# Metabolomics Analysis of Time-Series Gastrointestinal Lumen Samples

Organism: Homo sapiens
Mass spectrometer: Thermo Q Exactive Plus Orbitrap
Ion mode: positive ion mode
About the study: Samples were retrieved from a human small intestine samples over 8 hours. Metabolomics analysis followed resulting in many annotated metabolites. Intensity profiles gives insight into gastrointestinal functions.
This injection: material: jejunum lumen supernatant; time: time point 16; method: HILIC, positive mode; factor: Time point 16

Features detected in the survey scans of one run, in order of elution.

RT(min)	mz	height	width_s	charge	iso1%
2.47	192.1388	2.8e5	8	-	-
2.48	214.0365	2.9e5	5	-	-
2.49	230.1184	3.2e5	3	-	-
2.49	198.1282	3.1e5	3	-	-
2.49	358.3687	2.6e5	4	1	20
2.50	74.0966	1.9e6	4	-	-
2.50	360.1119	5.0e5	12	-	-
2.50	60.0447	8.3e5	6	-	-
2.52	334.2748	6.8e5	3	1	23
2.52	431.3852	5.9e5	71	-	-
2.52	568.2953	5.0e5	8	1	41
2.52	262.1445	3.8e5	3	-	-
2.53	346.1980	3.6e5	22	1	16
2.53	168.0659	2.9e5	5	-	-
2.53	123.1000	8.3e5	8	-	-
2.54	150.1281	4.8e5	4	1	18
2.54	301.1400	3.3e5	15	-	-
2.56	369.3483	3.5e5	3	1	31
2.56	74.0966	2.0e6	5	1	5
2.56	184.1336	1.1e6	3	1	10
2.57	60.0447	7.0e5	2	-	-
2.58	381.1453	1.4e6	7	1	27
2.62	88.1122	8.5e5	1	-	-
2.62	101.0795	5.0e5	2	-	-
2.62	232.1338	3.3e5	6	1	23
2.62	96.0445	3.0e5	1	-	-
2.62	214.0367	2.6e5	4	-	-
2.62	74.0966	1.8e6	1	-	-
2.62	77.0388	1.6e6	7	1	8
2.62	214.1489	5.9e5	9	1	12
2.62	294.1707	4.5e5	4	1	18
2.62	183.1131	3.3e5	7	-	-
2.63	60.0447	8.0e5	4	-	-
2.63	130.1593	6.0e5	2	-	-
2.63	298.0976	5.8e5	4	1	17
2.63	101.0792	5.6e5	3	-	-
2.65	88.1123	7.7e5	2	-	-
2.66	184.1125	4.6e5	4	1	23
2.67	214.1452	5.3e5	7	-	-
2.68	131.1627	1.7e6	3	1	4
2.68	102.1280	1.2e6	1	-	-
2.68	101.0793	5.9e5	4	-	-
2.69	167.1547	5.0e5	3	-	-
2.69	196.1659	3.1e5	3	-	-
2.69	102.1280	1.3e6	2	-	-
2.70	180.1023	3.8e5	4	-	-
2.71	214.1490	5.4e5	4	-	-
2.73	248.1287	5.5e5	3	1	14
2.73	88.1123	8.4e5	15	-	-
2.73	195.0657	5.3e5	11	-	-
2.74	178.1231	9.7e5	7	1	16
2.74	92.0371	2.8e5	2	-	-
2.74	237.1394	2.6e5	4	-	-
2.74	74.0966	1.9e6	12	-	-
2.74	214.0295	3.4e5	3	-	-
2.75	102.1280	1.3e6	6	-	-
2.77	214.1444	4.0e5	4	-	-
2.78	214.1023	8.1e5	27	-	-
2.79	199.1082	3.1e5	5	-	-
2.79	214.0368	2.8e5	5	-	-
2.80	77.0387	1.4e6	11	1	10
2.80	130.1594	7.6e5	3	-	-
2.82	136.1124	6.0e5	3	-	-
2.82	74.0966	1.7e6	2	-	-
2.82	176.1074	1.5e6	4	1	12
2.82	214.0303	4.5e5	1	1	6
2.83	242.1506	4.5e5	15	-	-
2.86	141.0007	2.5e6	15	-	-
2.86	196.1659	3.1e5	4	-	-
2.86	562.3784	2.9e5	5	-	-
2.86	396.1925	4.9e5	4	1	33
2.87	61.0399	1.1e6	2	-	-
2.88	214.0329	5.7e5	29	-	-
2.88	372.3482	4.9e5	3	1	24
2.88	124.0872	3.9e5	105	-	-
2.88	293.1866	2.6e5	3	1	24
2.88	160.1336	2.6e5	4	-	-
2.89	147.0443	5.1e5	8	-	-
2.89	102.1280	1.3e6	2	-	-
2.90	77.0388	1.4e6	8	-	-
2.90	190.1230	7.1e5	5	1	14
2.90	74.0966	1.8e6	4	-	-
2.90	136.1124	7.7e5	9	-	-
2.92	102.1279	1.2e6	2	-	-
2.92	218.1181	6.2e5	5	-	-
2.92	214.1445	4.2e5	7	-	-
2.92	86.0602	4.1e5	7	-	-
2.92	62.0433	2.1e6	2	-	-
2.92	247.1083	4.5e5	6	-	-
2.93	101.0793	6.1e5	11	-	-
2.93	150.0587	4.8e5	5	-	-
2.94	74.0966	1.7e6	3	-	-
2.94	339.3459	3.7e5	11	-	-
2.94	274.1226	2.5e6	4	1	13
2.94	62.0369	1.5e6	5	-	-
2.94	102.1279	1.3e6	5	-	-
2.96	244.1338	2.2e6	4	1	18
2.96	481.2992	5.9e5	12	1	30
2.96	274.2748	5.5e5	4	-	-
2.96	398.3750	2.9e5	7	-	-
2.97	60.0447	8.5e5	8	-	-
2.99	141.0007	2.4e6	7	-	-
3.00	74.0966	1.9e6	4	-	-
3.00	214.1490	5.9e5	5	-	-
3.03	102.1279	1.3e6	2	-	-
3.04	352.1383	1.3e6	17	1	13
3.06	396.1926	4.8e5	7	1	29
3.06	562.3788	3.1e5	8	1	38
3.06	465.3334	2.6e5	13	-	-
3.07	77.0388	1.4e6	4	-	-
3.07	102.1280	1.2e6	4	-	-
3.07	572.3155	4.0e5	7	-	-
3.08	214.0304	4.1e5	2	-	-
3.08	164.0743	3.1e5	4	-	-
3.09	214.1442	3.7e5	3	-	-
3.11	279.1711	2.3e6	4	1	17
3.12	60.0447	7.9e5	6	-	-
3.13	61.0400	2.2e6	3	-	-
3.13	101.0793	5.8e5	2	-	-
3.14	214.0302	3.9e5	3	-	-
3.14	280.1551	2.2e6	4	1	17
3.15	431.3851	5.1e5	12	1	34
3.15	406.2709	2.7e5	3	-	-
3.16	61.0400	1.8e6	2	-	-
3.17	61.0400	1.5e6	2	-	-
3.17	88.1123	7.5e5	5	-	-
3.18	214.1501	3.9e5	4	-	-
3.19	60.0447	7.7e5	3	1	3
3.20	61.0400	1.4e6	3	-	-
3.20	230.1030	6.5e5	6	-	-
3.20	165.1106	3.7e5	7	-	-
3.20	118.0654	2.4e6	2	-	-
3.20	74.0966	1.7e6	2	-	-
3.20	88.1123	8.5e5	4	-	-
3.20	202.1443	4.8e5	8	-	-
3.20	180.0659	4.2e5	6	-	-
3.21	132.1022	7.5e5	2	-	-
3.23	77.0387	1.4e6	1	-	-
3.23	214.0342	5.7e5	6	-	-
3.24	132.1022	9.0e5	2	-	-
3.24	214.1446	4.0e5	4	-	-
3.24	124.0872	3.9e5	4	-	-
3.25	214.1022	9.2e5	29	-	-
3.25	132.1022	8.5e5	3	1	8
3.27	204.1025	8.0e5	9	1	13
3.27	91.0694	7.0e5	1	-	-
3.27	61.0400	1.1e6	5	-	-
3.28	344.3168	4.4e5	5	1	21
3.28	88.1123	8.7e5	3	-	-
3.28	321.1453	3.5e5	8	-	-
3.31	178.1231	3.1e5	9	1	12
3.32	605.3348	6.8e5	6	1	40
3.32	101.0793	5.9e5	11	-	-
3.33	91.0694	2.1e6	6	1	4
3.33	74.0966	1.9e6	5	-	-
3.33	214.0322	5.6e5	9	-	-
3.33	87.0443	5.6e5	6	-	-
3.33	149.1367	3.5e5	5	-	-
3.33	214.1226	2.7e5	5	-	-
3.33	482.3488	3.1e5	13	1	33
3.34	88.1123	9.0e5	6	-	-
3.35	86.0966	5.2e5	4	-	-
3.35	267.1064	2.9e5	8	-	-
3.38	266.1030	1.9e6	8	-	-
3.38	191.0707	1.0e6	7	1	14
3.38	424.3430	1.6e6	5	1	31
3.38	60.0447	8.7e5	12	-	-
3.39	214.1473	5.7e5	8	-	-
3.40	230.1030	7.5e5	7	-	-
3.40	431.3847	4.7e5	8	-	-
3.40	214.0303	4.4e5	6	-	-
3.42	570.3109	1.1e6	8	1	34
3.43	74.0966	1.7e6	2	-	-
3.43	123.1000	1.3e6	4	-	-
3.44	88.1123	7.7e5	5	-	-
3.45	400.3432	1.7e6	5	1	26
3.46	61.0400	8.0e5	9	-	-
3.47	132.1022	5.2e5	2	-	-
3.48	398.3274	1.3e6	7	1	26
3.48	84.0639	3.0e5	14	-	-
3.49	88.1123	8.3e5	6	-	-
3.49	214.1445	4.4e5	2	-	-
3.49	176.1073	2.6e5	7	-	-
3.50	431.3938	1.3e6	5	1	27
3.50	301.1191	4.2e5	9	-	-
3.50	241.0939	3.5e5	8	-	-
3.51	319.1295	6.7e5	8	1	20
3.52	310.1505	5.3e5	6	1	18
3.52	214.0292	2.6e5	3	-	-
3.53	282.1190	2.1e6	5	1	12
3.53	214.1485	5.2e5	5	-	-
3.53	287.0744	3.7e5	5	-	-
3.53	296.1347	9.9e5	6	1	13
3.53	61.0400	6.5e5	10	-	-
3.53	154.0502	3.6e5	6	-	-
3.56	164.1074	6.0e5	8	1	11
3.56	386.3272	2.8e5	5	1	24
3.57	214.0341	5.6e5	8	1	11
3.57	324.1661	2.9e5	7	-	-
3.58	88.1123	7.9e5	2	-	-
3.58	212.1036	8.4e5	5	1	9
3.58	152.0710	6.8e5	1	-	-
3.58	396.3118	4.2e5	5	-	-
3.59	534.3471	1.4e6	14	1	31
3.59	60.0447	7.1e5	4	-	-
3.59	226.1192	6.8e5	7	1	12
3.59	195.0768	3.9e5	6	-	-
3.60	74.0966	1.6e6	2	-	-
3.60	259.2024	8.2e5	4	1	16
3.60	214.0297	3.7e5	3	-	-
3.60	116.1072	3.4e5	6	-	-
3.60	214.1458	5.5e5	4	-	-
3.62	394.2960	3.1e5	7	1	35
3.63	342.2647	1.0e6	5	1	23
3.63	88.1123	7.6e5	2	-	-
3.63	74.0966	1.7e6	2	-	-
3.63	424.3430	9.0e5	6	1	39
3.63	220.1184	7.7e5	6	1	13
3.63	245.0960	4.8e5	7	1	13
3.63	80.0496	2.6e5	85	-	-
3.66	60.0447	8.6e5	4	1	3
3.67	74.0966	1.7e6	3	-	-
3.68	382.2960	1.1e6	5	1	28
3.69	403.3621	1.5e6	6	1	26
3.69	400.3432	9.8e5	6	1	26
3.69	61.0400	6.5e5	19	-	-
3.69	372.3121	5.4e5	7	1	32
3.70	466.3365	3.0e5	13	1	13
3.72	74.0966	1.8e6	4	-	-
3.72	465.3331	8.8e5	12	-	-
3.72	398.3274	7.4e5	8	1	26
3.72	245.1500	4.3e5	9	-	-
3.72	290.2081	2.9e5	8	-	-
3.74	214.0312	5.4e5	9	-	-
3.75	124.0872	4.1e5	37	-	-
3.77	392.2796	3.6e5	7	1	38
3.80	214.1484	5.8e5	17	-	-
3.80	111.0919	4.1e5	11	-	-
3.80	470.2887	1.4e6	19	1	34
3.80	207.1387	2.6e5	13	1	17
3.81	178.1231	1.4e6	8	1	14
3.81	214.1452	5.6e5	9	-	-
3.81	412.3064	2.7e5	5	1	32
3.82	123.1000	8.5e5	26	-	-
3.82	101.0793	5.7e5	11	-	-
3.83	77.0388	1.5e6	20	-	-
3.83	214.1022	9.4e5	32	-	-
3.83	139.0505	7.4e5	6	1	12
3.85	368.2803	1.2e6	7	1	22
3.85	88.1123	8.7e5	13	-	-
3.86	200.1074	2.6e5	12	-	-
3.87	92.0371	2.8e5	8	-	-
3.88	358.2960	2.5e6	6	1	19
3.88	382.2960	7.6e5	6	-	-
3.88	214.0327	5.9e5	8	-	-
3.88	895.6064	9.2e5	11	-	-
3.88	245.1866	5.9e5	6	1	15
3.88	112.0768	2.9e5	13	-	-
3.88	451.3160	2.7e5	11	-	-
3.89	334.1868	3.0e5	10	-	-
3.90	376.3342	4.5e5	6	-	-
3.90	189.1106	3.9e5	7	-	-
3.91	74.0966	1.7e6	6	-	-
3.91	112.0743	4.9e5	12	-	-
3.91	896.6096	4.5e5	10	1	31
3.91	372.3121	3.4e5	6	1	33
3.92	375.3305	1.7e6	6	-	-
3.92	479.3493	3.7e5	12	-	-
3.93	163.1332	1.1e6	110	-	-
3.95	410.2909	5.6e5	6	1	23
3.95	217.0573	4.6e5	7	-	-
3.95	174.0514	3.5e5	7	-	-
3.95	124.0760	2.6e5	7	-	-
3.95	495.3712	5.5e5	15	1	6
3.95	251.1395	4.3e5	5	1	19
3.99	60.0447	7.9e5	5	-	-
3.99	135.1019	7.6e5	96	1	10
3.99	79.0214	3.1e5	27	-	-
4.00	108.0810	1.6e6	3	-	-
4.00	227.1031	5.2e5	7	-	-
4.00	214.1469	5.4e5	11	-	-
4.01	141.0007	2.5e6	95	-	-
4.01	77.0388	1.6e6	12	-	-
4.01	214.0805	1.3e6	22	-	-
4.01	88.1123	8.5e5	4	-	-
4.01	392.2795	2.7e5	6	-	-
4.02	484.3643	7.2e5	24	1	34
4.02	344.2805	6.8e5	5	1	25
4.04	88.1123	8.0e5	2	-	-
4.07	238.0716	1.1e6	8	1	15
4.07	88.1123	8.4e5	3	-	-
4.08	74.0966	1.6e6	5	-	-
4.08	283.1296	5.2e5	8	1	17
4.09	214.1442	3.3e5	3	-	-
4.09	358.2710	2.9e5	4	1	22
4.09	60.0447	8.2e5	3	1	4
4.11	222.0767	4.9e5	8	1	16
4.11	534.3470	3.1e5	9	1	41
4.12	218.1182	4.1e5	10	-	-
4.12	214.0299	3.8e5	1	-	-
4.12	240.0984	5.2e5	8	-	-
4.14	431.3851	6.5e5	62	-	-
4.14	214.1435	2.6e5	3	-	-
4.15	88.1123	9.3e5	7	-	-
4.15	174.0918	5.6e5	7	-	-
4.16	60.0447	7.6e5	7	-	-
4.17	123.1000	7.7e5	5	-	-
4.19	347.1862	1.7e6	8	1	21
4.20	180.1024	2.7e5	12	-	-
4.21	392.2441	1.7e6	8	1	23
4.21	356.2804	7.1e5	5	1	21
4.21	239.1184	5.2e5	11	-	-
4.21	358.1295	3.5e5	9	-	-
4.23	342.2648	1.8e6	13	1	19
4.23	60.0447	7.3e5	3	-	-
4.24	88.1123	1.0e6	2	-	-
4.24	214.0303	4.2e5	4	-	-
4.24	92.0371	2.6e5	4	-	-
4.26	123.1000	8.1e5	5	-	-
4.26	214.1443	4.3e5	2	-	-
4.27	214.0338	5.9e5	3	-	-
4.27	60.0447	7.1e5	3	-	-
4.27	314.2334	6.3e5	9	-	-
4.27	152.1074	3.7e5	10	1	8
4.28	257.1140	4.7e5	8	1	13
4.29	88.1123	1.2e6	3	-	-
4.31	242.0489	4.8e5	9	1	13
4.32	102.1280	1.4e6	8	-	-
4.32	156.1388	3.7e5	6	-	-
4.32	358.2960	3.0e5	6	1	25
4.32	287.1067	4.8e5	7	1	19
4.33	61.0400	6.0e5	50	-	-
4.33	231.1710	3.4e5	4	-	-
4.34	88.1123	1.2e6	9	-	-
4.35	168.1235	3.1e5	110	-	-
4.36	137.0713	4.5e5	44	1	6
4.36	406.1871	8.2e5	9	1	22
4.37	214.0353	4.6e5	2	-	-
4.38	151.0969	7.7e5	64	-	-
4.38	214.1498	5.2e5	3	-	-
4.38	412.3067	1.2e6	4	1	26
4.39	214.0320	5.7e5	6	-	-
4.39	230.1409	3.1e5	45	1	11
4.41	74.0966	1.5e6	3	-	-
4.42	212.1037	1.7e6	6	1	10
4.43	100.1123	3.4e5	7	-	-
4.44	123.1000	8.0e5	11	-	-
4.44	214.0307	5.5e5	8	-	-
4.44	506.2925	4.5e5	6	1	36
4.45	303.1348	1.2e6	9	1	16
4.45	316.2491	5.2e5	8	1	20
4.45	328.2492	2.9e5	9	1	28
4.46	529.3684	1.1e6	4	1	35
4.46	534.3469	2.9e5	4	1	36
4.47	118.0655	2.2e6	3	-	-
4.47	236.0620	2.7e5	9	-	-
4.47	166.1230	2.7e5	8	-	-
4.48	80.1342	7.1e5	6	-	-
4.48	680.3707	3.8e5	3	1	48
4.48	338.2333	4.5e5	9	1	19
4.49	74.0966	1.6e6	5	-	-
4.49	197.0674	9.1e5	4	1	5
4.50	245.0926	1.3e6	5	1	15
4.50	88.1123	1.2e6	5	-	-
4.50	170.0605	6.1e5	5	-	-
4.52	214.1514	2.8e5	5	-	-
4.52	176.0711	9.9e5	6	1	12
4.52	214.1475	5.9e5	9	-	-
4.53	192.1024	6.6e5	6	1	7
4.53	86.0602	3.6e5	5	-	-
4.54	88.1123	1.1e6	5	-	-
4.54	227.0668	7.3e5	4	1	15
4.54	750.4341	3.3e5	7	1	46
4.54	285.1242	2.8e5	21	-	-
4.55	314.2333	1.5e6	7	1	21
4.55	366.1458	3.8e5	10	1	27
4.56	151.0618	1.5e6	5	1	8
4.56	283.1043	1.1e6	5	1	15
4.56	472.3044	8.8e5	5	1	28
4.56	108.0757	3.1e5	6	-	-
4.58	484.3643	1.2e6	19	-	-
4.58	453.3446	5.0e5	10	1	30
4.58	305.1866	2.8e5	6	1	29
4.60	138.0917	7.7e5	17	-	-
4.61	494.3487	1.7e6	5	1	29
4.61	450.3228	5.0e5	5	1	24
4.61	124.0872	4.2e5	47	-	-
4.61	485.3677	3.5e5	19	1	20
4.62	539.4069	4.7e5	5	1	39
4.62	496.3104	4.4e5	4	1	28
4.63	184.0643	1.3e6	5	1	3
4.63	529.3682	8.7e5	4	1	32
4.63	194.1180	5.5e5	9	-	-
4.63	104.1072	4.5e5	4	-	-
4.63	226.1192	1.5e6	5	1	9
4.63	384.2754	6.2e5	9	1	22
4.63	506.2924	3.1e5	4	1	35
4.63	512.3959	3.1e5	17	-	-
4.64	101.0793	5.6e5	13	-	-
4.64	130.0866	3.5e5	4	-	-
